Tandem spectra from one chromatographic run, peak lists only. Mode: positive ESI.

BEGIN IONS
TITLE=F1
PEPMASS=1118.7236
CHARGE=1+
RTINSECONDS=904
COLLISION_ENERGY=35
776.463 100
END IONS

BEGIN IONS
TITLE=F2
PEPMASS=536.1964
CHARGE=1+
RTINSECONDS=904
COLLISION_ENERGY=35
195.134 100
327.879 60
408.480 59
502.851 53
404.293 51
411.474 49
509.897 49
438.134 33
338.163 32
405.150 32
425.396 30
209.904 27
389.099 22
424.017 22
518.683 15
518.066 14
349.154 14
END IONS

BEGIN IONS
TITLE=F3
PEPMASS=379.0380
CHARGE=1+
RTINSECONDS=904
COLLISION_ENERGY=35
310.973 100
309.981 32
END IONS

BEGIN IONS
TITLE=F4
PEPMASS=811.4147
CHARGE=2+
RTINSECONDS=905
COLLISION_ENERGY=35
736.648 100
680.120 56
737.452 23
788.167 19
1164.573 16
1165.600 14
722.710 14
680.949 13
666.133 11
793.476 8
1065.503 7
1221.673 6
801.805 6
1222.595 6
723.496 5
727.741 5
1066.469 5
788.926 4
1166.608 4
667.033 4
994.543 4
456.257 3
END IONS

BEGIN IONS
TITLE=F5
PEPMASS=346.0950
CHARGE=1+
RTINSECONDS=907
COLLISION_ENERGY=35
225.118 100
122.098 41
327.823 4
278.150 4
181.181 4
184.219 3
213.173 2
301.910 1
317.921 1
222.054 1
337.720 1
230.276 1
201.916 1
271.832 1
300.178 1
END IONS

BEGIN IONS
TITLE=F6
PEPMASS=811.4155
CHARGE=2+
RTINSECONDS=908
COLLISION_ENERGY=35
736.768 100
680.350 61
737.537 25
666.283 17
1165.628 15
722.888 13
788.305 11
1222.562 10
789.086 8
1066.467 8
1164.576 7
793.229 7
793.873 7
727.799 6
1065.570 6
1166.546 6
728.624 5
681.388 4
802.180 4
995.626 3
1221.459 3
794.592 2
END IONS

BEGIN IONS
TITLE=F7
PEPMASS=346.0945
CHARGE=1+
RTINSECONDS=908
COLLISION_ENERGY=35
225.211 100
122.042 33
278.056 6
181.235 5
300.213 4
317.997 4
328.151 3
213.130 3
265.937 3
288.346 3
259.259 3
302.183 2
184.055 2
284.102 2
331.028 2
164.199 1
275.821 1
245.166 1
END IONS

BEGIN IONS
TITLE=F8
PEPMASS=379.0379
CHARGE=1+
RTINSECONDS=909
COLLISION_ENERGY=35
310.958 100
309.976 34
END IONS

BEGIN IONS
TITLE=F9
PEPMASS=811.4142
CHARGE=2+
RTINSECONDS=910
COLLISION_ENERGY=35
736.641 100
680.084 50
788.206 16
737.605 15
1165.572 14
1164.604 14
722.583 14
666.088 11
680.961 9
1221.656 7
793.445 6
1065.499 6
801.830 5
1222.738 5
789.035 4
1066.440 4
666.938 4
794.243 3
727.782 3
994.392 3
728.404 3
1166.623 3
END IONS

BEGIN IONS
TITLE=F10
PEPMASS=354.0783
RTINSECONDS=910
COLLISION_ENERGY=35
225.027 100
207.923 14
279.055 9
177.041 8
336.034 3
130.066 3
END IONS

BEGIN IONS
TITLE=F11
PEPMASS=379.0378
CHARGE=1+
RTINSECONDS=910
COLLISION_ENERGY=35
310.948 100
309.970 31
END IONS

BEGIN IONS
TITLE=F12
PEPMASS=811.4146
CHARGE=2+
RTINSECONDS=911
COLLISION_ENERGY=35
736.692 100
680.505 37
679.833 25
788.195 18
737.536 15
666.081 13
1164.566 13
1165.599 12
722.750 11
789.112 7
793.626 7
1065.491 6
1221.611 6
801.752 5
1222.538 5
1066.512 4
727.922 4
1166.669 3
994.465 3
723.451 3
308.300 3
995.482 2
END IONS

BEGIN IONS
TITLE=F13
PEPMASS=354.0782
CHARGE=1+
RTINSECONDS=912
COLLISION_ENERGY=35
225.100 100
208.000 13
279.024 10
177.100 9
336.020 2
261.070 1
END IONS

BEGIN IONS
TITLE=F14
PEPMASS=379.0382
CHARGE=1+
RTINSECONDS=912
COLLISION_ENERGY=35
310.980 100
309.993 31
END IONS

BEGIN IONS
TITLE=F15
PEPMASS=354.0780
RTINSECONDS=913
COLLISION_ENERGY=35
225.056 100
207.909 12
279.122 12
177.136 9
130.168 3
336.124 2
337.163 1
END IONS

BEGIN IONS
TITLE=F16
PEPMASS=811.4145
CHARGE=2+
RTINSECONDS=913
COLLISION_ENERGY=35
737.005 100
736.361 77
680.502 47
679.800 40
788.144 27
1164.553 23
666.101 21
722.647 20
1165.630 18
793.359 12
789.035 9
1065.494 9
727.923 9
1221.594 9
1222.588 6
1066.463 6
723.462 6
802.217 6
793.982 6
994.451 5
1166.697 4
737.917 4
END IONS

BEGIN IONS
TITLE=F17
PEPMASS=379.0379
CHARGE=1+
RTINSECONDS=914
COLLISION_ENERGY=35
311.028 100
310.141 43
END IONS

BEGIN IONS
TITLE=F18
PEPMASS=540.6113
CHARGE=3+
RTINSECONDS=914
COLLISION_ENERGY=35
379.274 100
509.526 49
314.613 48
448.051 43
408.925 34
494.030 32
464.942 27
253.158 23
533.434 19
471.747 19
349.219 17
497.000 17
532.355 16
362.788 16
334.183 16
177.067 13
226.139 12
361.083 11
523.479 11
411.187 8
484.199 8
671.806 8
END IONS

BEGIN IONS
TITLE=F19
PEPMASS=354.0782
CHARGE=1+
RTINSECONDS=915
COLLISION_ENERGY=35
224.979 100
207.944 14
279.024 11
177.146 8
130.155 4
336.130 3
END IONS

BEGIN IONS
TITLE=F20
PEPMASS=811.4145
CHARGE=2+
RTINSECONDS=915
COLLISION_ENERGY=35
737.005 100
680.181 61
736.361 47
788.191 21
1164.560 18
1165.557 17
722.753 14
666.695 12
681.001 10
1222.592 8
665.967 8
1065.550 8
794.075 7
793.226 7
1066.474 7
1221.609 6
737.894 6
1166.606 5
728.303 5
788.921 5
801.578 5
994.438 4
END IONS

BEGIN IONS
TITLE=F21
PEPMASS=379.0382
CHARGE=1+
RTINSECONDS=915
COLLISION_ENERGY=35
311.026 100
310.153 46
END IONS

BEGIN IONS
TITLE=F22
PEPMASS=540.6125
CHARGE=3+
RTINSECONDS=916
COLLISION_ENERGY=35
379.050 100
523.321 23
377.978 21
380.199 19
522.266 15
346.974 15
367.276 15
505.524 14
253.291 13
362.614 12
494.075 11
409.925 10
450.060 10
745.373 9
384.975 7
383.052 7
166.252 7
482.545 6
268.185 6
502.269 5
441.006 5
478.577 5
END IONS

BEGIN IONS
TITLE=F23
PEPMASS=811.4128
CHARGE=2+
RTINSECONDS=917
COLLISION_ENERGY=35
736.724 100
680.470 33
788.136 19
737.516 19
679.748 14
1164.529 12
666.175 12
1165.570 9
722.686 9
793.646 7
1065.486 6
801.861 6
1221.616 6
788.981 5
1222.653 5
727.814 5
1066.607 5
723.515 4
1166.516 4
994.582 3
666.933 2
538.386 2
END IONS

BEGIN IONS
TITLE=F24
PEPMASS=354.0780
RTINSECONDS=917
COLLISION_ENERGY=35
225.037 100
207.976 12
279.031 11
177.122 9
130.092 4
335.981 2
261.070 1
122.145 1
END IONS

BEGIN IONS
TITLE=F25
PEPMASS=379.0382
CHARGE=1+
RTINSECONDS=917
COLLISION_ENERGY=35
310.966 100
309.965 31
END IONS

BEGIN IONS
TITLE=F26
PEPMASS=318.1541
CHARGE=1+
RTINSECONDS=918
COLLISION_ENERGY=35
205.073 100
265.043 100
180.091 86
247.023 77
229.088 58
187.106 37
121.125 21
300.936 11
179.090 9
156.065 8
300.120 4
283.071 3
222.862 3
235.094 2
201.119 2
163.106 2
211.163 2
145.097 1
299.099 1
124.165 1
309.670 1
END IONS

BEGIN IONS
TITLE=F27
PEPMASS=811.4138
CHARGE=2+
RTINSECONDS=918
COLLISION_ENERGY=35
736.642 100
680.114 47
737.456 23
788.234 16
1164.591 16
1165.584 14
666.138 13
722.992 11
680.993 11
793.204 9
1065.548 7
727.920 6
1222.501 6
722.377 5
1066.501 5
1221.606 5
789.017 4
793.965 4
994.333 4
995.448 4
1166.641 3
308.170 3
END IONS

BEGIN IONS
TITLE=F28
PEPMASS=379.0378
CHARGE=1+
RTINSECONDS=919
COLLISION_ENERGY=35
310.927 100
309.911 31
END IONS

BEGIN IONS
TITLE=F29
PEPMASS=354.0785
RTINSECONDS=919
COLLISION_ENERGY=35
225.047 100
207.918 12
279.066 11
177.046 8
130.167 4
336.062 3
122.160 1
END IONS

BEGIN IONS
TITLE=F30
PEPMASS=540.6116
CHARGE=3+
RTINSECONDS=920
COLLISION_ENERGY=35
379.171 100
522.874 36
736.469 30
408.956 26
421.215 24
496.894 23
765.471 20
267.114 15
491.240 13
471.936 12
364.401 12
378.033 11
787.780 11
422.549 10
347.268 10
441.369 10
505.885 10
284.012 9
362.405 9
394.085 9
478.500 9
299.175 8
END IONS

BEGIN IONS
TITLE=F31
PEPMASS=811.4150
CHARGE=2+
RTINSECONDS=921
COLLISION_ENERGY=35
737.021 100
680.155 58
736.328 47
722.756 19
1164.630 17
681.057 17
666.145 14
1165.583 14
788.195 13
793.693 9
1221.645 9
1066.610 8
1222.627 8
1065.484 7
789.010 5
737.928 5
801.818 5
728.108 5
723.581 5
1166.481 4
667.018 4
794.478 4
END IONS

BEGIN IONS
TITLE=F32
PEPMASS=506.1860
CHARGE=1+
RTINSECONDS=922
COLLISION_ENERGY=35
165.159 100
147.080 75
308.940 72
326.811 65
325.021 24
344.133 12
326.039 11
470.926 11
308.316 9
324.365 8
488.419 7
192.933 3
288.800 3
494.427 2
306.697 2
452.924 2
442.079 2
270.872 2
496.280 2
163.070 1
171.047 1
145.085 1
END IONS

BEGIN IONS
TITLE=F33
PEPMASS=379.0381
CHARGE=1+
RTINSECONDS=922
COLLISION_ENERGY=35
310.985 100
309.970 32
END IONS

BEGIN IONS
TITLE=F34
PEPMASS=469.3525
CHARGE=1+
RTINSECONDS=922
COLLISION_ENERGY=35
451.473 100
456.825 60
394.103 58
434.697 36
307.069 35
384.286 34
460.416 29
391.122 24
340.161 23
345.781 22
423.109 20
343.228 20
355.149 19
407.035 16
387.159 14
326.034 14
335.172 13
405.283 13
438.942 12
436.051 12
159.921 11
366.224 10
END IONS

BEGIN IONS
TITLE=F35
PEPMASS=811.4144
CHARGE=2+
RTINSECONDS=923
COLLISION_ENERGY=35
736.601 100
680.161 52
737.507 21
788.201 18
1164.563 14
666.185 12
722.605 12
1165.578 11
801.745 8
1221.593 8
681.094 7
1222.604 7
1065.482 5
1066.415 5
793.249 4
794.063 4
1166.525 4
723.567 3
789.266 3
994.304 3
727.650 3
995.374 2
END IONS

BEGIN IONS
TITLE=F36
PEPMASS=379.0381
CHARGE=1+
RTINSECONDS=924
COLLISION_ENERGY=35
310.980 100
310.048 40
END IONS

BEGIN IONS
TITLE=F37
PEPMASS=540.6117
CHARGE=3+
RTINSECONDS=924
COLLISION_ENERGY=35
379.046 100
483.433 28
709.567 25
765.320 24
493.961 20
509.132 19
736.316 19
292.088 18
422.206 16
476.384 14
671.325 14
670.226 12
523.299 12
786.919 11
508.367 11
405.342 10
364.031 9
481.970 8
496.447 7
451.175 7
477.242 7
363.255 6
END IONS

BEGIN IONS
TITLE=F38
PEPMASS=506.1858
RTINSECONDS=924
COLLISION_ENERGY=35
309.027 100
165.121 94
147.060 66
326.793 66
470.988 34
325.096 23
326.036 19
308.204 16
344.140 11
488.705 9
244.224 4
424.755 4
490.740 3
360.112 2
271.099 2
430.923 2
487.672 2
163.144 2
387.001 2
193.202 2
280.268 2
420.295 2
END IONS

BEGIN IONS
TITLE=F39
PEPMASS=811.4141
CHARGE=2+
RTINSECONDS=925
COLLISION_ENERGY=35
736.747 100
680.160 52
737.521 24
788.229 18
1165.619 17
681.060 16
1164.578 15
666.225 13
722.627 11
793.980 8
1222.595 6
788.975 5
727.916 5
723.572 5
793.253 5
1065.483 4
801.917 4
1066.548 4
1221.601 4
1166.582 3
994.405 3
995.516 3
END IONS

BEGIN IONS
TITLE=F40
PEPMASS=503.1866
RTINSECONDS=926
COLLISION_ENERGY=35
324.152 100
390.054 5
230.112 4
242.226 2
278.033 2
468.104 1
END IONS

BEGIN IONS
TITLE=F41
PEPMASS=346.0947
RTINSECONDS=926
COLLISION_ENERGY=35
225.192 100
122.137 43
327.938 4
299.959 4
316.092 3
278.004 3
302.185 3
181.056 3
203.136 2
330.196 2
304.048 2
322.848 2
235.002 1
319.861 1
329.349 1
END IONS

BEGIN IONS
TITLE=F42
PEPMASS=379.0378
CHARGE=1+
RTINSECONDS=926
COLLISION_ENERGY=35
310.982 100
310.005 30
END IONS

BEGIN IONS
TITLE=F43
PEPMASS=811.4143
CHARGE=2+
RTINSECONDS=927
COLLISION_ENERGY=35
736.735 100
680.232 54
737.469 30
788.496 23
1165.501 15
666.270 13
1164.538 13
722.783 10
681.036 10
793.702 10
1066.539 7
1222.590 7
1065.594 7
802.160 5
1221.611 5
1166.608 5
723.412 4
994.385 3
1223.693 3
308.328 3
794.493 3
995.691 3
END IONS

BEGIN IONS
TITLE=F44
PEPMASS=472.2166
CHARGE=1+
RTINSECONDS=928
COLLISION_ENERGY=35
251.088 100
310.129 1
END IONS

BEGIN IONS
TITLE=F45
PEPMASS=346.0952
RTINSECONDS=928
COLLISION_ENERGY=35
225.198 100
122.111 37
278.146 6
328.284 6
280.052 3
300.196 3
313.967 2
237.929 2
184.035 2
223.003 2
273.947 1
331.102 1
END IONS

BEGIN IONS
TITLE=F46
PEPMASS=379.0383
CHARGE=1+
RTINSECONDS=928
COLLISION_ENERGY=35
310.943 100
309.965 30
END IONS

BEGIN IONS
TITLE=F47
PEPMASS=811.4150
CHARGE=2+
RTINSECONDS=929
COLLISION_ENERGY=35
736.606 100
680.144 50
737.489 20
788.173 18
666.186 17
1164.631 13
1165.638 11
680.981 9
722.423 8
801.722 7
1221.594 6
793.124 6
793.874 6
723.190 6
727.654 5
1222.649 5
788.897 5
1065.502 5
1066.508 5
1166.633 4
995.509 3
994.508 3
END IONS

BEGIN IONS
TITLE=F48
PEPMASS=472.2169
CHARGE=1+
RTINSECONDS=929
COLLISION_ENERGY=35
251.146 100
310.228 1
END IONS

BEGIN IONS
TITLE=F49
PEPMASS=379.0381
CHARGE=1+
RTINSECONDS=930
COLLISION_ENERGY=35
310.984 100
310.004 30
END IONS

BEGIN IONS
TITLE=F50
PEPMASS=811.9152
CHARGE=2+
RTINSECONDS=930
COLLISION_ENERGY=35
737.040 100
680.586 42
788.626 20
1165.654 12
738.011 9
666.296 9
722.849 8
802.249 7
793.738 7
679.891 7
1164.701 6
1066.567 6
1166.690 5
728.165 5
1222.600 5
667.195 4
723.615 4
1223.605 4
681.625 4
1065.461 3
1221.653 3
789.577 3
END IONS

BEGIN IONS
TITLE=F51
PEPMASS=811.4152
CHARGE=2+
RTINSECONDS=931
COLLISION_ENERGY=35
736.690 100
680.523 36
737.487 25
679.780 22
1165.579 17
788.173 17
1164.502 14
722.742 14
666.120 14
793.655 9
1222.634 6
1221.679 6
1065.521 6
788.952 5
1166.593 5
801.767 5
727.728 5
736.075 4
666.899 4
1066.468 4
994.526 4
995.512 4
END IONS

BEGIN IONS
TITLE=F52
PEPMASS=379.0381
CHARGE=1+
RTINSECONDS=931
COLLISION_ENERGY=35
311.001 100
310.016 34
END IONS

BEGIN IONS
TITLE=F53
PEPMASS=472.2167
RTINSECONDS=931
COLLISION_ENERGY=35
251.087 100
310.222 1
END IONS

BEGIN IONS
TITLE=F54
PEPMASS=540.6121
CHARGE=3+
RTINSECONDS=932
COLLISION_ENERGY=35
379.203 100
394.150 33
523.237 26
378.103 16
499.333 16
490.436 15
369.194 14
871.890 14
407.370 13
496.982 9
459.899 9
431.188 9
440.000 9
515.477 8
466.246 8
518.521 8
328.269 7
509.541 7
493.426 7
478.087 6
398.999 6
421.159 6
END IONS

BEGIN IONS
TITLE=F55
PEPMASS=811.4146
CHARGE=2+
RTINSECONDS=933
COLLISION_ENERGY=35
736.662 100
680.102 52
737.441 24
788.167 15
1164.550 15
1165.549 13
722.761 12
680.991 8
666.588 8
665.916 7
1065.475 7
793.273 7
1066.496 6
788.928 6
1222.613 5
728.008 5
1221.564 5
723.446 5
794.056 4
1166.650 4
801.790 4
308.195 3
END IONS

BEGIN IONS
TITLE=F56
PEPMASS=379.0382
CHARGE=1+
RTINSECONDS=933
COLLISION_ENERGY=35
310.939 100
309.921 31
END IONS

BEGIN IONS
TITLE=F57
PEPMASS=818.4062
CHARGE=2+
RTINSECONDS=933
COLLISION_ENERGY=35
786.583 100
736.584 62
680.025 52
1164.596 45
777.794 32
1065.461 20
665.782 18
778.522 17
1165.719 17
1221.608 17
801.107 15
744.624 9
994.348 9
1066.589 8
472.278 8
687.638 8
1358.647 7
722.436 6
723.047 6
1359.606 6
743.625 5
1222.587 5
END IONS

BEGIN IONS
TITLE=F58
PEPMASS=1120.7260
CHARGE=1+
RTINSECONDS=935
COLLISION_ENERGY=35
890.031 100
989.845 64
778.150 54
1010.463 48
1093.583 36
722.404 27
666.142 27
651.462 20
923.224 20
970.006 19
662.982 16
837.533 16
766.132 15
808.210 12
835.147 9
922.610 8
805.741 7
877.848 7
377.371 6
678.267 5
END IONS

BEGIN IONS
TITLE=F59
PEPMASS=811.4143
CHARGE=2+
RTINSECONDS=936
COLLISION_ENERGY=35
736.607 100
680.067 45
788.139 16
1164.493 15
737.504 12
1165.533 10
722.739 10
680.975 9
665.889 8
793.237 8
1221.574 7
1065.480 6
666.681 6
801.826 5
727.734 5
1066.519 4
788.935 4
1222.615 4
793.993 3
1166.549 3
995.405 3
728.508 2
END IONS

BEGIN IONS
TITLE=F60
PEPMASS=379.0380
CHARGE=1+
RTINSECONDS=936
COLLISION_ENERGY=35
310.994 100
310.011 31
END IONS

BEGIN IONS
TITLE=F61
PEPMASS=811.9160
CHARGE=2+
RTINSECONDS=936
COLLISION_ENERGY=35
737.174 100
680.281 36
681.007 15
1165.573 15
736.418 14
788.358 12
722.836 10
789.045 9
666.323 9
793.741 8
802.225 7
1164.562 7
1222.631 7
1066.529 7
1166.598 6
723.620 5
667.168 4
1065.493 3
728.570 3
794.549 3
1223.645 3
1221.643 3
END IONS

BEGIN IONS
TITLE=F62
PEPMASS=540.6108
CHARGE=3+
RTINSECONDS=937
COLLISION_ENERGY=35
379.244 100
736.427 32
513.759 28
704.009 26
456.434 21
496.715 19
428.479 17
310.006 14
507.749 13
523.299 13
505.030 11
481.324 10
353.012 9
281.172 8
523.997 8
498.025 7
491.334 7
472.184 6
1065.409 5
418.125 5
521.965 5
493.042 5
END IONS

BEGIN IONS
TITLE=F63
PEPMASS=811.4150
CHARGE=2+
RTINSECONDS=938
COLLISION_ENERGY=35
736.664 100
680.508 35
679.834 24
788.164 18
737.514 17
1164.553 14
722.804 14
666.126 12
1165.561 10
793.590 8
1065.435 6
1221.660 6
789.054 5
1066.560 5
1222.624 5
801.704 4
1166.634 4
728.003 3
994.361 3
681.520 2
308.145 2
667.052 2
END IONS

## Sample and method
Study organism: Brassica oleracea var. capitata
Mass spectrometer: LTQ-FT (Thermo Fisher Scientific)
Sample: tissue: leaf; cultivar: YR Tenkuu; organism: Brassica oleracea var. capitata
Study: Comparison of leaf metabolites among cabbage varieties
